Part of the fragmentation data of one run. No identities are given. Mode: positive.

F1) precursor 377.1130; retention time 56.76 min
303.0396 2.5
321.0506 12.3
331.0713 18.4
349.0818 100.0
377.1131 58.5

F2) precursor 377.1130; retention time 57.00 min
303.0393 2.5
321.0506 12.7
331.0713 18.7
349.0817 100.0
377.1130 71.4

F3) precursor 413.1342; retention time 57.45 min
249.1120 4.3
305.1161 3.0
305.9893 3.3
368.0764 10.6
369.0800 100.0
386.0699 3.1
396.0690 27.9
396.1271 18.9
396.4178 3.9
397.0678 3.9

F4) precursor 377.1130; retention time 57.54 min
303.0398 2.1
321.0506 11.4
331.0713 17.0
349.0818 100.0
377.1132 51.2

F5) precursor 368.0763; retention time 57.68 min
210.1490 1.4
228.1597 1.1
322.0346 1.1
323.0378 1.6
337.2122 20.2
350.0661 54.0
351.0693 100.0

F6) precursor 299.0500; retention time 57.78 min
160.9734 21.5
176.0387 8.9
178.0358 7.4
200.9869 6.1
201.9902 8.6
202.9839 57.4
213.0046 6.0
256.0123 15.2
257.0057 85.3
299.0525 100.0

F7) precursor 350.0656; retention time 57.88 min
303.0401 4.4
304.0241 9.7
321.0507 15.1
322.0345 100.0
331.0712 3.6
340.0452 2.3
350.0661 34.9

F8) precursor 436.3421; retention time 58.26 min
209.1649 20.7
210.1489 19.9
210.1683 6.7
226.1914 52.5
227.1949 19.2
336.2281 100.0
337.2315 71.5
417.3223 27.2
418.3253 30.0
436.3364 8.0

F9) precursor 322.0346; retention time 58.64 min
236.1059 1.6
303.0401 11.0
304.0240 100.0
304.0444 2.2
322.0346 18.5

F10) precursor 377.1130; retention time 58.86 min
303.0396 2.2
321.0505 11.3
331.0713 18.0
349.0818 100.0
377.1132 56.0

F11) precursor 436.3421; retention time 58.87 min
209.1649 22.6
210.1489 17.9
210.1682 6.8
226.1914 54.5
227.1947 18.4
336.2281 100.0
337.2315 64.3
417.3224 31.0
418.3254 25.5
436.3359 7.4

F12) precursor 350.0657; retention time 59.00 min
303.0401 4.1
304.0240 9.3
307.0235 1.2
321.0506 16.0
322.0345 100.0
322.0551 3.3
331.0710 3.6
332.0745 1.1
340.0452 2.3
350.0661 29.7

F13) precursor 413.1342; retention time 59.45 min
249.1121 5.1
306.1011 3.7
368.0758 11.8
369.0800 100.0
369.1685 4.0
395.0658 4.9
396.0696 31.4
396.1272 19.7
397.0711 4.7
413.1309 4.3

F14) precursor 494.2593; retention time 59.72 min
259.1176 19.7
260.1208 20.8
278.1313 14.3
345.1540 20.0
346.1575 50.1
363.1647 38.6
364.1682 100.0
432.1945 31.5
450.2049 88.7
477.1080 16.7

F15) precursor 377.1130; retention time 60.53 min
303.0394 2.0
321.0505 10.7
331.0712 16.6
349.0817 100.0
377.1132 48.7

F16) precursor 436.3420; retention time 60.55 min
209.1649 22.1
210.1490 21.2
210.1681 9.4
226.1914 57.5
227.1949 27.1
336.2281 100.0
337.2315 89.9
417.3224 29.1
418.3256 37.3
436.3364 9.3

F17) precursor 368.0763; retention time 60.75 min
210.1491 1.1
242.1750 1.0
323.0377 1.4
337.2121 18.1
350.0660 37.5
351.0692 100.0

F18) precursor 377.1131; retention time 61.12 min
303.0395 2.3
321.0506 11.0
331.0713 17.2
349.0818 100.0
377.1132 49.5

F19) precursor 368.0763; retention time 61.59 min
210.1489 1.2
323.0377 1.4
337.2121 15.8
350.0661 45.2
351.0693 100.0

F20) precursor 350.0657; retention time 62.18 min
303.0401 4.2
304.0240 9.8
307.0237 1.1
321.0506 16.8
322.0345 100.0
331.0710 3.9
332.0748 1.3
340.0454 2.2
350.0661 27.8

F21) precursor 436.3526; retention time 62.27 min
209.1650 24.9
210.1489 19.4
210.1681 10.8
211.1525 7.8
226.1914 53.1
227.1949 30.9
336.2281 100.0
337.2316 94.5
417.3224 26.9
418.3257 40.2

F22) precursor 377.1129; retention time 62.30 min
303.0395 2.2
321.0505 10.7
331.0712 16.7
349.0818 100.0
377.1132 52.5

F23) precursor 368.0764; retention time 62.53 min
210.1488 1.1
323.0387 1.4
337.2122 18.3
350.0661 21.4
351.0693 100.0

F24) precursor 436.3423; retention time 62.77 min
209.1649 23.1
210.1490 19.9
210.1683 6.7
226.1914 47.6
227.1949 15.4
336.2282 100.0
337.2316 62.1
417.3223 27.3
418.3256 28.2
436.3366 6.5

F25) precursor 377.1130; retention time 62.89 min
303.0397 2.3
321.0505 11.2
331.0712 16.9
349.0817 100.0
377.1131 53.2

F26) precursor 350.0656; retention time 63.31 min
303.0400 5.2
304.0239 9.8
321.0506 19.3
322.0345 100.0
331.0711 4.6
332.0745 1.2
340.0452 2.4
350.0661 32.3

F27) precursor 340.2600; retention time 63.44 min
210.1489 26.8
211.1522 2.4
227.1755 17.4
228.1595 5.0
267.7225 2.4
276.7277 100.0
277.2295 21.9
322.0347 14.9
331.2541 66.0
331.7556 12.5

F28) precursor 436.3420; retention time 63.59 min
209.1649 22.1
210.1490 22.1
210.1685 8.1
226.1914 54.2
227.1949 22.8
336.2281 100.0
337.2316 84.0
417.3224 28.4
418.3255 39.5
436.3364 7.7

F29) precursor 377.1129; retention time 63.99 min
303.0393 2.3
321.0505 11.2
331.0711 17.5
349.0817 100.0
377.1131 56.9

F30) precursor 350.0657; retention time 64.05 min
303.0400 5.1
304.0240 9.9
321.0506 19.1
322.0346 100.0
331.0713 4.2
332.0747 1.5
340.0451 2.3
350.0662 28.8

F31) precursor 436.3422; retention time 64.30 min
209.1650 21.5
210.1489 18.3
210.1683 7.5
211.1521 6.4
226.1914 51.4
227.1948 21.5
336.2280 100.0
337.2315 72.7
417.3223 24.8
418.3254 31.9

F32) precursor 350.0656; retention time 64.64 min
303.0401 5.1
304.0241 9.3
304.0435 1.3
307.0240 1.0
321.0507 18.5
322.0346 100.0
331.0712 3.7
332.0749 1.3
340.0453 2.2
350.0662 26.6

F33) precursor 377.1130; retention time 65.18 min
303.0395 2.1
321.0506 11.3
331.0712 17.7
349.0818 100.0
377.1132 56.2

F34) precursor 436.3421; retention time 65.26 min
209.1649 23.6
210.1489 21.1
210.1681 6.9
226.1914 51.3
227.1947 20.1
336.2281 100.0
337.2316 78.9
417.3224 30.3
418.3254 35.2
436.3365 6.7

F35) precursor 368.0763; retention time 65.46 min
323.0379 1.7
324.3260 1.4
337.2121 15.9
350.0661 33.2
351.0693 100.0

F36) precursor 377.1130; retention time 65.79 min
303.0396 2.3
321.0506 11.0
331.0712 17.0
349.0817 100.0
377.1132 53.8

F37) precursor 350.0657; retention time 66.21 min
303.0400 3.9
304.0240 9.7
304.0435 1.7
321.0507 15.2
322.0346 100.0
331.0711 3.2
332.0746 1.2
340.0453 2.2
350.0661 25.7

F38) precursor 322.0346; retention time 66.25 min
236.1059 2.2
241.0734 1.4
251.0339 1.4
295.0236 1.8
303.0400 12.0
304.0240 100.0
322.0346 17.0

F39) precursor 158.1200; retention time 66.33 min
106.9920 1.5
112.0754 1.4
112.1122 1.5
113.0598 10.3
114.0914 41.2
115.1229 1.2
116.9763 1.2
140.1070 100.0
141.1387 5.1
147.9687 1.2

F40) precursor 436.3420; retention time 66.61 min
209.1648 25.9
210.1489 22.7
210.1682 8.7
226.1913 57.1
227.1948 24.4
336.2281 100.0
337.2316 94.4
417.3222 26.1
418.3254 37.0
436.3359 7.7

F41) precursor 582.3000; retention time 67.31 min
345.1548 26.5
346.1580 27.8
347.1603 34.8
364.1689 25.2
365.1703 39.3
433.1970 51.3
450.2054 38.4
451.2078 100.0
519.2341 32.3
537.2448 58.1

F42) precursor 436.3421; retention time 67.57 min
209.1649 23.2
210.1488 19.7
210.1682 6.9
226.1913 52.1
227.1948 16.6
336.2281 100.0
337.2314 62.0
417.3222 29.8
418.3255 26.4
436.3365 8.7

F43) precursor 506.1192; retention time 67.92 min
313.1643 24.2
348.9462 11.3
380.8562 11.0
384.0495 14.2
412.0450 100.0
413.0490 69.2
479.0864 13.0
487.0920 63.9
488.0953 42.6
488.2854 19.3

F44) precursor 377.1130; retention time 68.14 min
303.0394 2.0
321.0506 11.2
331.0711 17.9
349.0817 100.0
377.1131 53.6

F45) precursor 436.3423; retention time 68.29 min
209.1649 22.7
210.1490 21.5
210.1684 9.1
226.1915 51.8
227.1949 23.9
336.2281 100.0
337.2317 85.2
417.3225 26.6
418.3257 35.9
436.3368 9.3

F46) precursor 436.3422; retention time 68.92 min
209.1650 20.8
210.1490 18.4
210.1682 7.5
226.1914 53.3
227.1948 20.5
336.2281 100.0
337.2316 84.6
417.3224 26.6
418.3256 34.4
436.3371 6.3

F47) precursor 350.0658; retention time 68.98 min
303.0400 5.1
304.0240 9.7
304.0432 1.4
307.0238 1.3
321.0506 18.4
322.0345 100.0
331.0711 3.8
332.0742 1.4
340.0452 2.1
350.0661 25.8

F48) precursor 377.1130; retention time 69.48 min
303.0399 2.1
321.0506 11.0
331.0712 17.3
349.0817 100.0
377.1132 51.2

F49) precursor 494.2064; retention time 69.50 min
178.0337 3.0
229.8325 2.9
277.1273 3.5
345.1543 6.5
363.1648 16.8
393.0866 9.2
431.1910 4.0
449.0976 68.6
449.1486 100.0
449.2037 10.0

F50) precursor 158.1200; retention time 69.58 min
72.0808 1.1
112.0755 1.2
112.1120 2.0
113.0597 10.2
114.0913 40.8
140.1070 100.0
141.1386 3.5

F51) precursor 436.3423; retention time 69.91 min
209.1649 21.6
210.1489 19.1
210.1683 8.1
226.1914 50.6
227.1948 18.3
336.2282 100.0
337.2315 66.6
417.3223 26.3
418.3254 30.6
436.3365 7.2

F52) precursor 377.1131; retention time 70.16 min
303.0396 2.1
321.0504 10.4
331.0712 16.8
349.0818 100.0
377.1132 51.1

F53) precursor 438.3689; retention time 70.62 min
377.1130 3.9
393.3109 9.2
394.1399 44.1
394.3145 100.0
395.0683 3.4
411.0969 3.9
412.0753 7.1
412.0962 14.3
422.1134 16.7
422.1712 23.1

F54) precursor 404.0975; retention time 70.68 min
340.1168 4.2
342.1093 6.5
359.0600 10.8
371.2447 5.0
372.2471 6.2
373.0918 42.7
374.0956 33.1
386.0666 5.3
388.1156 100.0
389.1187 69.8

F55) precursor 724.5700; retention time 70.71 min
413.3190 26.6
524.1173 100.0
682.4406 39.3
698.1224 33.2
707.1249 40.8
710.3347 25.6
712.8636 28.7
718.5114 28.1
719.9979 78.3
720.9868 26.0

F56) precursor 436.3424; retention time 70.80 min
209.1651 14.4
210.1490 15.7
210.1681 11.0
226.1914 39.1
227.1949 27.6
336.2281 56.8
337.2316 100.0
391.3421 10.4
418.3256 46.7
436.3365 8.8

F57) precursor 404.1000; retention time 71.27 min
342.1093 5.3
343.1136 3.8
355.0816 4.5
356.0849 3.4
373.0919 45.8
374.0952 35.0
388.1154 100.0
389.1187 81.0

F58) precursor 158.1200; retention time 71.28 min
105.0833 1.0
112.0755 1.1
112.1126 1.4
113.0598 10.7
114.0914 36.5
140.1071 100.0
141.1388 1.8

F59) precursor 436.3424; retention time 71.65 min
209.1649 17.8
210.1490 17.2
210.1681 9.7
226.1914 44.5
227.1948 29.1
336.2281 68.1
337.2315 100.0
391.3417 12.6
417.3215 9.5
418.3255 47.4

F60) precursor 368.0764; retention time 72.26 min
210.1491 1.3
323.0384 1.1
324.3260 5.8
337.2121 19.4
350.0659 24.0
351.0693 100.0

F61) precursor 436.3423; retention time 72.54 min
209.1650 23.5
210.1490 18.5
210.1683 12.4
226.1914 41.1
227.1948 30.1
336.2282 69.0
337.2317 100.0
391.3421 34.5
417.3220 13.8
418.3257 44.1

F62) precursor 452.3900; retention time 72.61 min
209.1649 22.2
210.1489 5.3
226.1913 7.5
228.1594 1.3
326.2802 2.3
335.2441 1.7
336.2281 16.6
343.3068 2.1
417.3226 4.5
435.3329 100.0

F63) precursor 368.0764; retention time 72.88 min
181.0260 2.0
210.1486 1.2
228.1590 1.2
249.1122 1.2
323.0378 1.4
324.3263 3.6
337.2122 19.2
350.0660 20.2
351.0694 100.0

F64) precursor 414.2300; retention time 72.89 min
203.1067 5.0
213.0545 12.3
229.0497 9.1
249.1123 100.0
306.0770 5.3
368.0750 4.0
369.0800 34.2
369.1696 10.8
396.0701 10.0
396.1267 7.8

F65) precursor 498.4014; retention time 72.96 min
144.8613 5.6
247.2319 5.8
329.1838 5.6
330.1758 5.5
364.0345 5.4
376.2435 6.1
407.0974 5.9
428.2987 5.5
452.3647 12.8
453.3687 100.0

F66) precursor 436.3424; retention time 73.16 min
209.1650 21.3
210.1490 20.2
210.1686 12.6
226.1915 41.4
227.1949 26.0
336.2281 63.3
337.2317 100.0
391.3423 29.5
417.3226 14.9
418.3260 47.2

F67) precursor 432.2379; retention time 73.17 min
267.1228 3.6
268.1261 5.1
281.1019 2.1
282.1049 4.5
370.1729 4.7
387.1797 9.8
388.1829 100.0
403.1024 10.6
418.1257 21.2
419.1296 5.0

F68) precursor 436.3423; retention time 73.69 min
209.1648 26.9
210.1491 17.4
210.1682 10.9
226.1914 54.3
227.1947 29.9
336.2281 91.9
337.2316 100.0
391.3423 19.7
417.3224 19.4
418.3258 45.6

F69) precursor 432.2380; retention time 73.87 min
249.1119 4.8
250.1154 7.4
267.1225 75.6
268.1260 100.0
370.1726 10.4
387.1788 9.3
388.1818 83.1
388.2024 21.1
403.1017 6.9
418.1253 12.1

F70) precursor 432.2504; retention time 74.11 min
143.8343 1.4
265.2391 1.5
297.2744 1.2
331.1249 2.4
387.1936 12.2
388.1966 100.0
392.9103 1.3
403.1026 6.1
407.1426 1.3
418.1255 10.7

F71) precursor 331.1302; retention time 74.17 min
175.0156 100.0
176.0189 51.1
181.0260 6.3
227.0469 8.1
228.0504 10.8
231.0783 21.8
232.0816 24.8
275.0681 50.1
276.0713 68.5
303.0766 2.7

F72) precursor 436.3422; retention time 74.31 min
209.1651 24.0
210.1489 20.9
210.1683 11.0
226.1915 54.7
227.1949 28.6
336.2283 100.0
337.2319 90.4
391.3421 11.4
417.3229 24.9
418.3259 41.1

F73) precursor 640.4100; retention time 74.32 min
355.2264 3.9
361.2000 1.1
443.2795 100.0
461.2894 1.7
471.2740 7.6
489.2852 20.7
549.3422 6.2
577.3374 24.6
595.3478 8.3

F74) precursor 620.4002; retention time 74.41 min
227.1280 8.3
369.2277 26.2
387.2383 53.5
397.2226 7.5
401.2557 2.3
415.2332 27.4
539.3220 100.0
557.3326 91.3
575.1973 3.1
575.3429 36.2

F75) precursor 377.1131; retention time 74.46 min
303.0396 2.5
321.0506 12.3
331.0713 17.9
349.0819 100.0
377.1133 52.5

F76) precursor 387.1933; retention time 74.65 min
247.0567 1.4
281.1020 1.6
331.1303 100.0
337.2120 8.1
355.2228 12.0
369.0797 5.0
369.2383 42.2

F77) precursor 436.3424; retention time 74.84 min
209.1650 19.5
210.1489 18.6
210.1684 12.7
226.1914 45.2
227.1948 29.8
336.2283 67.6
337.2317 100.0
391.3424 15.4
417.3218 14.7
418.3259 47.7

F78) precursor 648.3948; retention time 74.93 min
227.1280 8.1
397.2229 12.7
398.2260 18.9
415.2334 19.6
416.2362 38.7
567.3157 10.9
568.3200 100.0
585.3276 5.2
586.3306 47.3
604.3470 5.2

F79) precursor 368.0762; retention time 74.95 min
210.1489 1.4
323.0378 1.3
324.3264 2.6
337.2122 14.9
350.0661 31.8
351.0694 100.0

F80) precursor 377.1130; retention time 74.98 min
303.0395 2.2
321.0508 10.6
331.0714 16.5
349.0820 100.0
377.1134 48.9

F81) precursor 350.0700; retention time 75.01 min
303.0403 3.0
304.0242 9.1
304.0438 1.8
307.0234 1.7
321.0508 13.3
322.0348 100.0
331.0714 2.4
332.0748 1.8
340.0454 2.4
350.0664 20.4

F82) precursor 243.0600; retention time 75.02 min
98.9604 1.3
127.1220 1.4
154.0037 2.2
169.0271 40.1
187.0377 91.3
197.0332 38.4
197.0585 77.4
209.0330 1.9
215.0690 12.0
225.0646 100.0

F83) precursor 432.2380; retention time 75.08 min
267.1227 73.7
268.1262 100.0
322.9151 3.2
370.1728 11.8
387.1778 8.1
387.1964 4.1
388.1819 99.4
388.2022 32.9
403.1034 3.9
418.1259 13.3

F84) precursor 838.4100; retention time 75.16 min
241.1086 27.9
259.1193 23.4
345.1566 97.0
363.1671 36.0
431.1939 100.0
449.2046 37.4
517.2313 71.3
535.2418 28.1
603.2684 36.9
621.2791 26.0

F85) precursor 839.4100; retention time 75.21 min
241.1073 26.7
345.1548 90.3
363.1655 29.2
431.1917 100.0
432.1953 22.9
449.2022 35.7
517.2286 67.1
535.2392 25.0
603.2654 38.2
621.2762 23.4

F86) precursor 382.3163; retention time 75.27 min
103.0753 100.0
175.1329 30.3
186.0716 2.5
283.9129 2.6
337.2227 5.9
337.2589 9.9
345.3393 2.6
350.0659 34.7
352.3543 3.0
364.0811 21.1

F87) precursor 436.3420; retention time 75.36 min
209.1649 22.4
210.1489 21.0
210.1681 7.7
226.1913 60.1
227.1947 22.6
336.2279 100.0
337.2314 76.0
391.3417 11.3
417.3225 30.0
418.3255 34.0

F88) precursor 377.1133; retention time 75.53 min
303.0398 2.5
321.0508 10.5
331.0714 16.8
349.0819 100.0
377.1134 50.5

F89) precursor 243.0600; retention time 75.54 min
154.0036 3.0
169.0271 43.1
187.0377 98.2
197.0332 35.4
197.0584 73.6
209.0333 1.1
215.0691 11.7
225.0646 100.0

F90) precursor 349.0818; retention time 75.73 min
303.0402 2.7
304.0241 9.2
304.0434 1.9
307.0237 1.3
321.0507 11.1
322.0348 100.0
331.0714 2.4
332.0749 1.5
340.0452 2.3
349.0819 4.3

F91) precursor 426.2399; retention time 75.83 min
191.1788 5.0
215.1007 4.9
333.0756 8.0
363.2531 5.9
367.3353 24.9
380.0551 6.4
381.2628 5.0
398.0672 7.1
399.0615 9.8
409.1071 100.0

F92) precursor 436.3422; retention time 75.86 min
209.1660 21.0
210.1500 15.9
226.1926 49.9
227.1960 24.9
336.2298 100.0
337.2333 90.3
391.2862 16.7
391.3436 16.8
417.3246 27.4
418.3278 36.7

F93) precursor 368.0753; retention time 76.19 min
324.3261 2.1
337.2122 14.6
350.0660 16.5
351.0694 100.0

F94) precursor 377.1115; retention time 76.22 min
303.0396 2.2
321.0508 11.1
331.0714 17.7
349.0819 100.0
377.1134 51.0

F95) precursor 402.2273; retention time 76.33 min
119.0487 1.6
237.1123 100.0
337.2118 1.1
338.2157 2.2
339.1591 2.1
357.1698 17.2
369.2385 5.5
370.2419 16.2
383.3311 1.2
384.3347 1.1

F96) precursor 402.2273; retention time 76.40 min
237.1132 80.0
238.1165 100.0
340.1637 4.9
357.1720 3.6
358.0576 6.3
358.1746 29.4
371.2465 11.0
373.0933 9.3
385.0839 2.8
388.1171 20.0

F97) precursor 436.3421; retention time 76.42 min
209.1659 24.2
210.1498 18.2
226.1923 54.8
227.1959 22.0
336.2296 100.0
337.2332 82.3
391.2863 23.0
391.3438 38.7
417.3243 30.2
418.3275 36.2

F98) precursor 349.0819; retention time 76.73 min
303.0400 5.1
304.0240 10.0
304.0435 2.2
307.0238 1.1
321.0506 20.6
322.0345 100.0
331.0710 4.4
332.0747 2.1
340.0450 2.1
349.0818 7.7

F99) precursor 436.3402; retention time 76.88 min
227.1943 14.3
336.2299 11.9
337.2312 51.5
338.2340 36.6
392.0752 13.1
392.2876 100.0
392.3447 55.7
418.3239 14.1
419.3300 18.4
436.3380 11.2

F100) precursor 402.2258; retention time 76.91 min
237.1122 55.5
283.2631 57.5
322.2745 5.2
338.2155 17.1
357.1696 13.8
369.2387 7.2
370.2418 100.0
383.3306 7.8
384.2569 6.4
384.3339 8.5

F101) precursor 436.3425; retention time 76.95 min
209.1661 22.0
210.1502 18.4
226.1926 50.4
227.1961 23.1
336.2299 100.0
337.2335 81.0
391.2862 8.5
391.3442 47.6
417.3249 26.8
418.3281 36.2

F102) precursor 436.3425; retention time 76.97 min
226.1914 21.3
227.1951 25.3
336.2276 22.4
337.2314 68.8
338.2337 43.2
392.0769 18.8
392.2877 100.0
392.3456 66.0
418.3254 16.1
419.3302 25.7

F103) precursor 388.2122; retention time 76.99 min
163.0754 72.9
331.1305 14.2
332.1338 30.4
337.2120 15.7
338.2154 12.4
343.1541 57.7
355.2228 29.9
356.2259 17.2
369.2384 100.0
370.2419 80.8

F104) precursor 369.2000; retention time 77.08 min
154.0037 2.2
169.0271 1.4
187.0377 2.3
223.0494 3.4
323.0384 1.1
323.2000 1.0
324.3263 32.3
337.2124 15.8
351.0696 100.0
369.2049 59.0

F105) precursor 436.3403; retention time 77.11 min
209.1651 21.4
210.1492 14.7
226.1915 48.5
227.1952 13.9
336.2283 100.0
337.2318 55.8
391.2841 13.4
391.3422 55.7
417.3227 26.0
418.3260 24.4

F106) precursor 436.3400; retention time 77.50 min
226.1912 9.5
227.1947 15.1
336.2275 10.5
337.2317 42.7
338.2341 23.7
391.3435 10.1
392.2874 38.5
392.3452 100.0
418.3257 11.1
419.3304 17.0

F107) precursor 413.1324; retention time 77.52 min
301.1412 21.4
305.1144 2.0
368.0767 100.0
377.1128 3.4
385.0541 2.6
385.0823 1.9
394.0825 2.2
395.0663 29.7
395.1244 30.0
396.0699 3.8

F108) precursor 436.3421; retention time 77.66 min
209.1647 18.8
210.1487 14.4
226.1912 50.5
227.1947 15.3
336.2278 100.0
337.2314 56.2
391.3416 48.3
417.3221 29.2
418.1091 14.0
418.3253 20.0

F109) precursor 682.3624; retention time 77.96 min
435.3332 1.2
436.3364 2.9
437.3398 3.6
564.4030 1.0
581.2432 5.2
637.3057 100.0
645.4968 1.6
663.5076 42.0
664.5105 8.0

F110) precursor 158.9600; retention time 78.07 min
90.9766 94.4
91.9739 3.6
114.0400 7.5
114.0914 12.2
115.1230 100.0
137.9767 3.9
140.1071 35.9
141.1102 14.3
150.9106 3.3
157.1571 4.2

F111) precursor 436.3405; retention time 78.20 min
209.1648 21.6
226.1913 48.5
227.1946 21.3
336.2280 100.0
337.2314 66.2
391.2844 23.8
391.3416 26.0
417.3219 28.9
418.1089 44.8
418.3251 26.8

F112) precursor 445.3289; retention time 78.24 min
226.9514 28.6
308.8896 100.0
320.3158 24.4
343.2219 33.2
365.2162 14.6
367.3357 20.8
376.8733 16.2
400.2719 12.9
401.0363 18.3
401.9936 19.3

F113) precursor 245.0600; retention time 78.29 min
155.9990 3.7
171.0224 41.1
174.0172 2.2
176.9620 2.2
189.0330 91.4
199.0285 35.0
199.0537 73.5
211.0287 1.3
217.0642 10.4
227.0598 100.0

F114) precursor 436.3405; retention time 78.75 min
209.1652 21.7
226.1915 48.5
227.1948 22.0
336.2284 91.1
337.2318 100.0
391.0624 30.2
391.2849 87.2
417.3236 26.8
418.1094 67.0
418.3262 42.2

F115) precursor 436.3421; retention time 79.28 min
209.1648 23.3
226.1914 61.3
227.1949 29.5
336.2283 93.8
337.2317 100.0
391.0625 29.8
391.2846 56.7
417.3231 29.0
418.1096 71.9
418.3255 28.2

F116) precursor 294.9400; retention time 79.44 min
76.1111 5.6
89.8889 5.3
148.8561 5.7
206.8965 10.1
226.9047 71.1
226.9516 100.0
242.0568 5.8
263.1597 5.5
276.2187 6.2
293.0192 12.1

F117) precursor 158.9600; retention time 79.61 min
52.9685 2.3
72.9867 1.8
90.9766 100.0
113.0592 2.5
114.0912 6.0
115.1231 11.6
134.1392 2.1
140.1070 14.8
141.1104 7.5
148.0627 1.8

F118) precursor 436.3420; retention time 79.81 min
209.1649 16.9
210.1488 15.4
226.1915 49.7
227.1947 27.9
336.2280 70.0
337.2317 87.9
391.0618 38.5
391.2846 30.2
418.1089 100.0
418.3249 33.5

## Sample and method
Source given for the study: environmental samples
Mass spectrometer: LTQ Orbitrap Velos Pro
Health: hydraulic fracturing impacted
Treatment: DBNPA biocide
Time: day 28
Material: stream water
Microcosm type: biotic
Setting: Alex Branch stream
Study: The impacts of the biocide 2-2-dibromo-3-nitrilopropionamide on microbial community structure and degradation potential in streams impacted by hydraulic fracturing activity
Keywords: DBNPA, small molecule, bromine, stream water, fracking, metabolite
